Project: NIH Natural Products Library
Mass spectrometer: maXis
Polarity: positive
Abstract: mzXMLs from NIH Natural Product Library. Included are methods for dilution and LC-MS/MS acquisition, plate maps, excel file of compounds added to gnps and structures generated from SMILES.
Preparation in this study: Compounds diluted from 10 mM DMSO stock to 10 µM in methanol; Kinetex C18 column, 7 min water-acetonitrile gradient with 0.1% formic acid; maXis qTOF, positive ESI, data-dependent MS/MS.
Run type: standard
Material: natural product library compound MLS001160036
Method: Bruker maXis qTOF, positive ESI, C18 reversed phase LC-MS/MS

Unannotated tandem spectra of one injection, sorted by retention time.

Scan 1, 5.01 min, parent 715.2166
202.075   16% | 275.102   15% | 283.118   13% | 299.135   32% | 326.066   15% | 363.117   15% | 411.088   47% | 413.086   18% | 439.088   21% | 485.169   14% | 559.198   15% | 568.160   100% | 569.161   23% | 571.166   15%

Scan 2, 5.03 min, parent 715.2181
280.043   23% | 300.103   12% | 307.852   15% | 342.255   14% | 411.092   32% | 413.075   13% | 441.080   14% | 498.017   15% | 533.484   13% | 568.156   46% | 569.273   16% | 570.171   19% | 681.339   13% | 715.217   100%

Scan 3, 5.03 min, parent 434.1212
242.085   82% | 243.092   30% | 265.261   14% | 277.054   100% | 278.056   27% | 279.052   55% | 283.018   15% | 295.062   92% | 296.067   26% | 297.061   29% | 305.049   21% | 307.049   21% | 323.059   30% | 324.069   20%

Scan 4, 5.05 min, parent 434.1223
99.855   14% | 136.993   14% | 242.085   92% | 243.087   28% | 267.096   14% | 277.054   100% | 279.054   33% | 295.065   40% | 296.070   19% | 297.061   22% | 298.057   15% | 305.049   20% | 323.058   34% | 335.043   14%

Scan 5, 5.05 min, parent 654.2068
176.108   20% | 218.100   31% | 252.066   28% | 253.068   51% | 254.062   42% | 264.058   39% | 265.052   21% | 270.026   37% | 309.082   24% | 411.091   75% | 454.098   100% | 455.104   31% | 456.091   57% | 457.105   22%

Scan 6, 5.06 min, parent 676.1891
106.137   66% | 198.962   66% | 218.090   59% | 241.043   79% | 297.080   100% | 312.074   57% | 334.927   59% | 377.115   60% | 385.173   69% | 423.128   91% | 424.142   57% | 424.220   67% | 501.175   66% | 672.123   54%

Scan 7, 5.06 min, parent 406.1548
111.027   50% | 144.088   43% | 147.005   43% | 233.040   43% | 245.102   56% | 247.009   51% | 261.079   100% | 263.100   48% | 272.930   50% | 288.110   50% | 322.103   47% | 325.114   46% | 330.118   47% | 350.362   52%

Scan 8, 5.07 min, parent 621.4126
156.953   1% | 236.865   2% | 236.973   1% | 266.950   1% | 313.204   1% | 331.200   1% | 368.866   1% | 390.032   1% | 483.122   1% | 489.733   1% | 501.215   2% | 547.662   1% | 569.872   1% | 621.422   100%

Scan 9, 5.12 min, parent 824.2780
104.055   20% | 120.084   21% | 155.012   43% | 172.101   21% | 175.030   22% | 258.063   100% | 277.154   67% | 278.152   29% | 341.109   20% | 370.186   19% | 389.105   84% | 390.100   33% | 408.189   34% | 445.111   19%

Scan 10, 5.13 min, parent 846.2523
120.988   44% | 132.991   37% | 280.039   34% | 411.006   47% | 417.207   51% | 500.743   37% | 544.103   37% | 558.700   35% | 561.229   46% | 581.116   35% | 626.136   37% | 786.928   38% | 808.014   53% | 846.263   100%

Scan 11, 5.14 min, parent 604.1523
264.057   16% | 280.043   19% | 326.046   24% | 327.056   19% | 329.096   14% | 352.091   43% | 388.999   14% | 411.081   18% | 439.079   16% | 441.081   17% | 457.091   100% | 458.090   22% | 459.091   27% | 604.151   25%

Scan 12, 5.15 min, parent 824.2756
112.076   12% | 175.038   10% | 209.004   12% | 210.060   16% | 258.062   100% | 259.065   16% | 263.088   12% | 277.157   56% | 308.890   10% | 327.225   11% | 341.102   19% | 419.079   11% | 626.158   10% | 627.115   11%

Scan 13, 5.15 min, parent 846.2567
280.042   100% | 373.145   65% | 422.115   59% | 470.761   61% | 474.044   58% | 480.863   55% | 482.099   59% | 484.186   55% | 544.120   63% | 546.847   62% | 558.728   70% | 699.206   97% | 700.225   65% | 730.730   66%

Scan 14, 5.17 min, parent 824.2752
168.057   22% | 210.059   17% | 213.078   17% | 249.908   18% | 258.063   37% | 277.153   100% | 296.065   17% | 389.103   65% | 391.086   17% | 417.097   23% | 479.829   21% | 498.110   17% | 500.106   21% | 678.240   25%

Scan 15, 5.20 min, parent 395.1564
107.061   100% | 120.083   31% | 135.054   58% | 238.885   28% | 261.082   98% | 262.123   38% | 262.968   27% | 265.174   32% | 279.094   27% | 280.106   28% | 288.103   39% | 332.125   27% | 351.116   32% | 370.094   35%

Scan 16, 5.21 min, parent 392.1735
107.059   23% | 112.969   18% | 114.925   18% | 135.051   17% | 136.982   19% | 148.950   28% | 205.056   17% | 216.087   17% | 218.049   21% | 255.722   22% | 261.082   100% | 261.161   22% | 262.089   35% | 279.086   34%

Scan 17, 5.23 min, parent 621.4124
139.996   76% | 177.066   63% | 203.105   97% | 295.217   68% | 310.964   64% | 325.793   66% | 402.924   76% | 407.174   73% | 411.919   88% | 419.902   100% | 508.281   64% | 596.444   68% | 603.151   80% | 619.403   98%

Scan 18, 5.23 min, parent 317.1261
118.883   16% | 230.102   28% | 230.933   19% | 231.112   19% | 240.082   23% | 242.091   24% | 243.093   18% | 255.088   17% | 256.103   98% | 257.108   100% | 258.109   37% | 275.121   46% | 289.179   23% | 303.104   19%

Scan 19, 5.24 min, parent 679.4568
107.967   14% | 270.994   15% | 288.914   14% | 303.055   16% | 313.049   14% | 370.968   13% | 384.842   14% | 447.360   15% | 458.125   20% | 492.860   15% | 576.175   19% | 592.469   14% | 603.400   14% | 679.461   100%

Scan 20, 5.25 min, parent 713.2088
104.052   46% | 133.844   30% | 186.076   23% | 258.063   100% | 259.059   30% | 389.106   48% | 390.103   26% | 417.089   36% | 487.568   23% | 489.143   24% | 614.623   23% | 627.147   31% | 627.196   25% | 649.120   24%

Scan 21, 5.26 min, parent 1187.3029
352.094   15% | 353.096   6% | 605.159   100% | 606.163   29% | 607.153   39% | 608.158   11%

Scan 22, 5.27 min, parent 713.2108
154.200   19% | 197.047   20% | 210.058   39% | 258.064   100% | 259.068   24% | 260.052   31% | 265.067   15% | 297.125   22% | 389.111   37% | 392.194   16% | 455.084   16% | 456.125   16% | 493.081   17% | 627.145   16%

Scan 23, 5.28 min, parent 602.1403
264.062   7% | 292.047   4% | 298.107   5% | 352.093   100% | 353.096   13% | 368.059   7% | 386.075   9% | 411.093   6% | 413.095   5% | 454.100   15% | 456.104   6%

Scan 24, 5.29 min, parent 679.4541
127.016   3% | 242.926   3% | 247.100   3% | 297.065   3% | 331.074   2% | 368.060   2% | 383.192   2% | 525.132   2% | 579.055   2% | 589.595   3% | 597.246   2% | 605.154   4% | 677.304   2% | 679.459   100%

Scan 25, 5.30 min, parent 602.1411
218.092   9% | 252.051   8% | 297.048   5% | 297.087   9% | 307.067   5% | 331.072   7% | 352.093   100% | 353.097   18% | 356.112   6% | 368.057   7% | 406.142   10% | 450.536   5% | 454.103   8% | 477.117   6%

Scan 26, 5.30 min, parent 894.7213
331.055   42% | 368.065   42% | 370.071   48% | 454.095   100% | 456.084   47% | 553.032   40% | 604.134   52% | 611.179   56% | 621.118   44% | 625.168   41% | 628.137   56% | 630.119   45% | 639.154   44% | 645.135   46%

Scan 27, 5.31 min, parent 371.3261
125.016   31% | 136.007   16% | 161.049   18% | 185.986   16% | 217.090   17% | 218.097   20% | 219.102   18% | 252.068   16% | 264.056   16% | 268.264   100% | 269.264   20% | 297.056   23% | 315.071   35% | 356.871   18%

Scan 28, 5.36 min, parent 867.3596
257.111   5% | 308.778   4% | 453.169   100% | 454.176   33% | 455.174   12%

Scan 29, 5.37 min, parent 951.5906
137.003   4% | 275.145   5% | 324.143   5% | 339.151   6% | 344.180   6% | 391.142   5% | 394.969   4% | 417.111   7% | 437.196   100% | 438.197   42% | 439.203   11% | 452.193   5% | 496.116   5% | 536.181   4%

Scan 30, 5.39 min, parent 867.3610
453.169   100% | 454.171   26% | 455.173   18%

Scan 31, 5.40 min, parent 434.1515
105.073   70% | 107.088   68% | 119.089   95% | 169.039   79% | 175.051   98% | 207.190   81% | 228.944   79% | 257.125   81% | 278.021   68% | 283.731   89% | 289.138   65% | 304.751   100% | 320.676   88% | 333.188   75%

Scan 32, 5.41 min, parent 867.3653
107.965   17% | 129.987   14% | 173.113   17% | 210.151   19% | 257.129   19% | 355.121   14% | 404.923   14% | 415.784   17% | 435.343   17% | 453.167   100% | 454.170   30% | 498.798   15% | 516.040   14% | 555.008   15%

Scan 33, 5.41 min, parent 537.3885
201.121   27% | 223.109   28% | 262.026   29% | 276.040   24% | 279.200   24% | 295.046   37% | 308.033   27% | 354.049   36% | 355.050   28% | 422.823   29% | 461.941   29% | 475.127   28% | 517.018   28% | 537.395   100%

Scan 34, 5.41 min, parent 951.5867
178.836   14% | 353.061   13% | 363.872   12% | 364.955   10% | 374.672   10% | 437.198   100% | 438.202   19% | 476.921   10% | 485.807   10% | 516.090   11% | 537.393   23% | 537.400   10% | 552.053   10% | 725.108   11%

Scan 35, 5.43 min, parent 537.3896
249.022   22% | 255.171   24% | 266.056   26% | 281.076   36% | 282.987   26% | 291.073   30% | 311.013   24% | 401.207   24% | 411.696   24% | 424.494   24% | 437.201   26% | 438.072   34% | 504.071   24% | 537.388   100%

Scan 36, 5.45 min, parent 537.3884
162.051   26% | 229.080   17% | 238.888   25% | 281.924   18% | 295.121   18% | 310.294   19% | 327.167   18% | 335.222   18% | 343.077   23% | 361.916   20% | 363.166   26% | 404.791   23% | 530.573   24% | 537.395   100%

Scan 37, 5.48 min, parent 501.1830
119.028   15% | 162.060   21% | 184.975   17% | 213.064   21% | 257.121   16% | 261.125   19% | 268.070   100% | 269.072   22% | 276.043   22% | 297.190   15% | 326.049   25% | 355.980   16% | 457.073   17% | 481.985   21%

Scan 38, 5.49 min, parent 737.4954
123.937   11% | 128.955   9% | 135.002   9% | 269.064   10% | 275.329   10% | 326.116   11% | 337.138   11% | 352.000   9% | 390.087   11% | 391.894   11% | 470.851   11% | 501.184   10% | 633.525   11% | 737.503   100%

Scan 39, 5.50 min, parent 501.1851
130.094   25% | 132.832   19% | 155.081   27% | 189.031   21% | 243.105   20% | 268.070   100% | 272.111   19% | 303.991   19% | 312.120   17% | 327.044   30% | 350.888   17% | 394.799   21% | 459.182   17% | 501.190   39%

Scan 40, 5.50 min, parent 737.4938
226.955   4% | 314.145   4% | 446.476   4% | 497.204   4% | 501.207   6% | 502.171   4% | 515.561   6% | 526.903   5% | 638.791   4% | 700.343   5% | 710.381   6% | 734.377   4% | 734.938   5% | 737.498   100%

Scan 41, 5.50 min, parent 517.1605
115.021   33% | 131.004   24% | 143.015   100% | 182.945   21% | 214.006   23% | 289.036   23% | 290.049   31% | 329.222   23% | 341.004   21% | 380.753   26% | 421.057   23% | 440.445   24% | 474.837   31% | 501.202   25%

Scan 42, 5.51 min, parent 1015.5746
234.842   19% | 242.268   22% | 268.073   33% | 290.944   15% | 411.325   14% | 499.866   14% | 501.188   100% | 502.199   13% | 572.202   18% | 573.235   14% | 650.784   14% | 672.350   20% | 693.665   24% | 950.914   14%

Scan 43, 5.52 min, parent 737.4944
132.038   4% | 255.155   4% | 310.122   8% | 311.108   5% | 319.220   7% | 325.101   5% | 378.957   4% | 444.884   4% | 467.949   5% | 561.720   4% | 611.518   4% | 641.486   4% | 726.138   5% | 737.504   100%

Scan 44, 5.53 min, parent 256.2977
95.050   23% | 142.212   15% | 142.698   26% | 256.300   100%

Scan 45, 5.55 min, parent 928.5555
207.196   19% | 261.920   20% | 369.191   19% | 396.145   21% | 410.348   20% | 413.799   20% | 414.159   100% | 415.162   40% | 512.043   22% | 537.396   94% | 537.859   20% | 538.405   34% | 539.378   22% | 641.329   20%

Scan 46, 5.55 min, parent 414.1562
95.087   29% | 103.057   23% | 107.092   23% | 119.086   100% | 120.092   14% | 133.062   35% | 135.083   43% | 219.079   26% | 223.907   28% | 227.135   17% | 253.099   23% | 258.991   22% | 412.310   16% | 414.151   23%

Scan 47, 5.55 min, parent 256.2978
169.054   86% | 188.140   100% | 229.052   58% | 234.943   91%

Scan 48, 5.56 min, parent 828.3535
124.081   19% | 231.066   16% | 238.132   21% | 247.886   17% | 351.157   15% | 362.870   17% | 414.155   24% | 437.192   100% | 438.188   42% | 438.211   41% | 439.184   14% | 537.403   16% | 619.711   15% | 651.648   16%

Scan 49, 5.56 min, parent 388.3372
200.935   11% | 202.153   8% | 209.163   9% | 220.906   8% | 234.073   9% | 242.086   9% | 260.074   10% | 261.082   100% | 262.078   8% | 267.926   11% | 279.093   32% | 287.161   9% | 289.087   8% | 341.332   9%

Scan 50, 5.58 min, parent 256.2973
125.065   100% | 131.001   57% | 133.890   10% | 163.911   73% | 181.924   76% | 183.032   96% | 186.935   61% | 226.020   96% | 227.885   80% | 229.806   10% | 254.171   94%

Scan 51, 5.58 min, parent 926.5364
285.071   5% | 402.321   4% | 412.145   100% | 413.149   56% | 433.955   4% | 537.399   39% | 538.403   17% | 648.775   4% | 692.004   5% | 789.984   6% | 921.966   7% | 922.018   9% | 923.002   12% | 924.032   9%

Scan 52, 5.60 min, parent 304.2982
96.953   21% | 134.942   23% | 154.161   24% | 159.952   34% | 208.852   15% | 212.048   10% | 212.241   100% | 216.974   20% | 229.942   24% | 234.065   19% | 237.883   16% | 260.081   18% | 261.088   71% | 288.133   26%

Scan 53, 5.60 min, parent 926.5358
329.948   5% | 357.153   6% | 369.210   9% | 411.345   5% | 412.144   100% | 413.149   22% | 414.152   8% | 537.392   14% | 538.397   6% | 539.382   6% | 678.003   5% | 791.010   8% | 922.018   15% | 923.007   14%

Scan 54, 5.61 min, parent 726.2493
172.984   8% | 177.116   8% | 187.921   10% | 189.850   9% | 272.835   8% | 337.107   32% | 338.122   11% | 357.823   10% | 380.159   9% | 391.882   9% | 411.756   10% | 412.147   100% | 413.151   20% | 547.066   10%

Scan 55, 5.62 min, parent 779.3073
261.081   16% | 262.089   6% | 279.094   20% | 280.099   4% | 288.092   4% | 289.079   15% | 290.081   4% | 307.090   21% | 308.094   4% | 390.163   100% | 391.166   21% | 392.171   8%

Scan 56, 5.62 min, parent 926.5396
167.863   4% | 188.913   4% | 348.357   4% | 351.970   5% | 365.981   4% | 412.143   100% | 412.940   6% | 413.149   39% | 491.023   4% | 537.394   34% | 538.398   15% | 538.811   4% | 921.999   5% | 923.016   10%

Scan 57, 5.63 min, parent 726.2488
156.943   23% | 226.961   22% | 323.047   24% | 337.101   52% | 338.117   28% | 412.146   100% | 412.217   29% | 414.143   22% | 430.155   24% | 457.103   22% | 519.990   22% | 554.872   27% | 623.367   24% | 716.995   22%

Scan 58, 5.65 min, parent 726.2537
203.891   34% | 213.936   32% | 324.171   34% | 337.101   72% | 338.133   34% | 369.160   34% | 407.965   34% | 412.143   100% | 413.144   91% | 413.191   34% | 414.164   45% | 522.171   37% | 553.467   44% | 579.145   32%

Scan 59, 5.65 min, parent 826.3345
181.010   44% | 288.935   51% | 294.947   46% | 350.137   93% | 381.075   47% | 412.144   74% | 413.154   98% | 435.181   56% | 437.199   100% | 438.192   60% | 487.770   47% | 615.748   44% | 688.522   44% | 725.038   53%

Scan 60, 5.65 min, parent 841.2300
190.932   50% | 307.094   52% | 362.942   47% | 390.170   49% | 404.059   54% | 451.213   50% | 452.086   100% | 454.080   82% | 455.081   50% | 464.824   47% | 470.089   53% | 472.087   55% | 528.274   53% | 700.638   44%

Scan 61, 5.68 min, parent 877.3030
158.025   32% | 174.940   28% | 255.047   24% | 293.063   26% | 316.878   27% | 384.943   38% | 412.141   100% | 488.166   75% | 489.162   59% | 490.204   27% | 491.180   28% | 495.794   30% | 543.766   26% | 628.750   31%

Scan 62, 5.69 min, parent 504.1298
128.957   55% | 173.096   100% | 195.104   84% | 218.034   69% | 236.936   94% | 279.057   86% | 322.050   75% | 323.133   63% | 331.095   92% | 391.142   75% | 405.044   75% | 441.164   65% | 485.255   88% | 488.333   65%

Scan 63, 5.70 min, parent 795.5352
226.943   19% | 309.058   29% | 365.152   42% | 373.164   19% | 404.275   25% | 410.320   26% | 412.148   21% | 413.143   30% | 473.078   26% | 539.412   35% | 539.518   35% | 630.179   30% | 748.456   21% | 795.542   100%

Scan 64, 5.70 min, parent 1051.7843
265.965   7% | 314.050   7% | 394.273   7% | 394.866   7% | 440.980   9% | 450.172   9% | 518.966   8% | 524.079   8% | 537.393   100% | 538.402   45% | 539.399   15% | 645.014   7% | 718.680   9% | 1013.214   7%

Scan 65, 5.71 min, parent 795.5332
222.937   71% | 226.886   71% | 288.924   62% | 382.039   71% | 406.230   75% | 412.136   71% | 438.205   71% | 526.003   65% | 537.390   100% | 545.796   84% | 591.762   65% | 600.894   62% | 603.800   79% | 793.972   92%

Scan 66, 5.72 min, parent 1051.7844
236.161   10% | 281.947   13% | 308.953   11% | 323.162   11% | 365.111   11% | 493.280   12% | 537.330   12% | 537.396   100% | 537.518   12% | 538.395   63% | 539.404   13% | 540.388   11% | 832.990   11% | 878.197   15%

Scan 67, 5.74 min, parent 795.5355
107.965   11% | 135.004   13% | 188.001   14% | 279.087   9% | 279.147   11% | 309.107   8% | 412.139   9% | 470.100   8% | 499.079   8% | 552.714   9% | 589.900   8% | 611.071   8% | 644.216   8% | 795.543   100%

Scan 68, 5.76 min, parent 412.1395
105.071   44% | 119.082   31% | 128.059   31% | 133.064   100% | 156.963   38% | 168.085   36% | 173.042   23% | 198.960   27% | 218.008   27% | 242.086   35% | 248.046   28% | 258.991   19% | 369.142   24% | 412.141   26%

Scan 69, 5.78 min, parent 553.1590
242.082   20% | 277.054   36% | 278.055   8% | 279.049   13% | 295.065   44% | 296.065   9% | 297.062   14% | 424.085   100% | 425.090   38% | 426.084   38% | 427.087   11%

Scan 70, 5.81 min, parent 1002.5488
255.036   4% | 369.219   4% | 488.159   37% | 489.160   20% | 490.184   5% | 537.395   100% | 537.652   4% | 538.397   34% | 539.396   17%

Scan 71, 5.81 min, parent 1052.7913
323.111   8% | 337.734   10% | 394.763   8% | 465.507   10% | 488.165   17% | 537.397   100% | 538.155   10% | 538.398   49% | 539.392   16% | 541.452   9% | 621.669   15% | 732.103   9% | 789.163   9% | 817.803   12%

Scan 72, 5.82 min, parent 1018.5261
263.207   45% | 311.125   51% | 313.180   41% | 432.371   57% | 488.160   48% | 489.154   100% | 504.132   84% | 537.408   51% | 551.175   58% | 553.383   61% | 554.379   49% | 555.371   44% | 561.040   41% | 918.682   49%

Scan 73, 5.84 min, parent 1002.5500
255.037   10% | 256.036   5% | 488.158   45% | 489.159   16% | 537.394   100% | 538.397   29% | 539.394   13% | 539.402   12%

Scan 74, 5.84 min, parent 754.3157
150.979   7% | 223.058   8% | 223.168   7% | 236.072   7% | 255.037   46% | 287.120   7% | 289.161   8% | 291.192   13% | 399.093   7% | 488.159   100% | 489.159   42% | 490.164   14% | 571.111   7% | 705.006   8%

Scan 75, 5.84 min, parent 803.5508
123.030   12% | 244.255   9% | 282.004   7% | 306.136   8% | 337.104   16% | 412.136   8% | 488.153   15% | 489.173   9% | 537.395   100% | 538.398   32% | 539.411   12% | 540.429   10% | 617.373   8% | 665.483   9%

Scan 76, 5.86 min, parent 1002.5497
164.180   5% | 255.040   9% | 369.206   5% | 428.963   5% | 485.732   6% | 488.158   77% | 489.156   18% | 490.158   8% | 535.771   6% | 537.395   100% | 538.026   6% | 538.394   54% | 539.402   27% | 540.387   6%

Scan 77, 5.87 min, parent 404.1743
109.103   23% | 133.080   20% | 146.025   19% | 184.126   20% | 188.976   19% | 261.083   100% | 262.082   40% | 263.107   24% | 277.067   29% | 279.094   45% | 283.262   74% | 284.267   68% | 359.253   23% | 404.179   21%

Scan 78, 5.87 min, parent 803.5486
226.953   14% | 264.954   12% | 287.350   14% | 326.904   16% | 337.098   13% | 392.162   14% | 412.067   12% | 457.852   12% | 537.399   100% | 538.394   29% | 539.398   21% | 539.453   16% | 564.151   17% | 592.135   13%

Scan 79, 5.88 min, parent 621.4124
107.967   28% | 226.955   31% | 246.994   32% | 278.934   30% | 389.266   27% | 396.343   28% | 409.136   38% | 537.378   54% | 537.408   57% | 572.883   30% | 575.114   30% | 618.363   39% | 619.388   29% | 621.417   100%

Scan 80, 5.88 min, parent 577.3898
109.106   57% | 180.940   33% | 240.955   66% | 250.091   38% | 319.220   44% | 326.893   37% | 364.806   41% | 371.133   38% | 392.162   46% | 410.175   36% | 460.372   35% | 491.218   44% | 510.121   42% | 577.389   100%

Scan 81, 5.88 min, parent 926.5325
247.091   29% | 361.934   29% | 412.144   95% | 413.149   66% | 453.947   35% | 454.914   33% | 537.399   40% | 538.379   30% | 538.411   29% | 607.724   35% | 791.003   48% | 921.990   51% | 923.010   100% | 924.008   29%

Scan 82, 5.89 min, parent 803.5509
107.967   26% | 135.007   25% | 216.974   22% | 325.127   19% | 366.161   42% | 380.951   20% | 424.125   18% | 470.773   22% | 473.203   20% | 537.393   73% | 538.406   100% | 552.947   21% | 588.759   21% | 659.316   21%

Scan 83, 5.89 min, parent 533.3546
95.009   86% | 112.964   75% | 171.008   75% | 184.062   100% | 233.964   67% | 265.171   73% | 281.039   88% | 285.188   75% | 290.235   65% | 311.115   90% | 315.211   86% | 366.150   80% | 478.243   69% | 522.463   67%

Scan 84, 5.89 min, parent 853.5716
139.916   28% | 169.046   29% | 284.929   30% | 289.009   25% | 325.093   27% | 335.164   23% | 337.104   25% | 366.150   26% | 488.166   29% | 556.820   23% | 563.976   23% | 576.758   29% | 696.073   31% | 853.580   100%

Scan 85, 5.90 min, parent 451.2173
201.061   19% | 225.056   12% | 250.049   28% | 251.050   13% | 257.117   19% | 270.048   13% | 305.100   40% | 306.114   13% | 311.116   100% | 312.117   15% | 325.106   40% | 343.095   12% | 366.169   72% | 367.173   27%

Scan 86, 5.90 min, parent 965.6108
305.104   8% | 311.111   18% | 325.106   34% | 326.109   6% | 366.169   83% | 367.171   14% | 368.174   5% | 451.221   100% | 452.224   19% | 453.227   5%

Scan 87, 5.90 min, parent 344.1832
145.105   26% | 159.077   26% | 173.063   48% | 177.063   30% | 188.052   26% | 201.055   100% | 211.107   31% | 214.889   25% | 215.111   25% | 229.110   53% | 229.134   33% | 248.824   33% | 257.117   69% | 317.186   23%

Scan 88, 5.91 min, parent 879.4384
250.045   15% | 270.062   8% | 305.105   8% | 311.111   30% | 325.105   60% | 326.108   14% | 348.156   13% | 349.391   6% | 366.170   93% | 367.172   20% | 451.165   5% | 451.221   100% | 452.224   23% | 453.227   12%

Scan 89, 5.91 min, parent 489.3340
109.058   29% | 133.979   27% | 166.081   23% | 244.927   34% | 256.862   25% | 285.144   24% | 357.153   29% | 383.141   32% | 384.857   25% | 385.181   24% | 403.163   25% | 405.035   23% | 419.184   35% | 489.340   100%

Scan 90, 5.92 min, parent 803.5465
214.117   41% | 271.122   31% | 293.172   29% | 320.868   29% | 325.103   35% | 451.219   32% | 453.230   32% | 463.238   35% | 504.290   30% | 537.384   87% | 538.380   32% | 737.411   32% | 801.335   31% | 801.497   100%

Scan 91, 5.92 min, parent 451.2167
250.047   13% | 257.098   17% | 257.115   27% | 275.117   12% | 305.107   18% | 306.117   15% | 311.114   100% | 312.123   17% | 325.106   52% | 326.110   11% | 366.170   34% | 367.170   22% | 368.190   11% | 404.145   13%
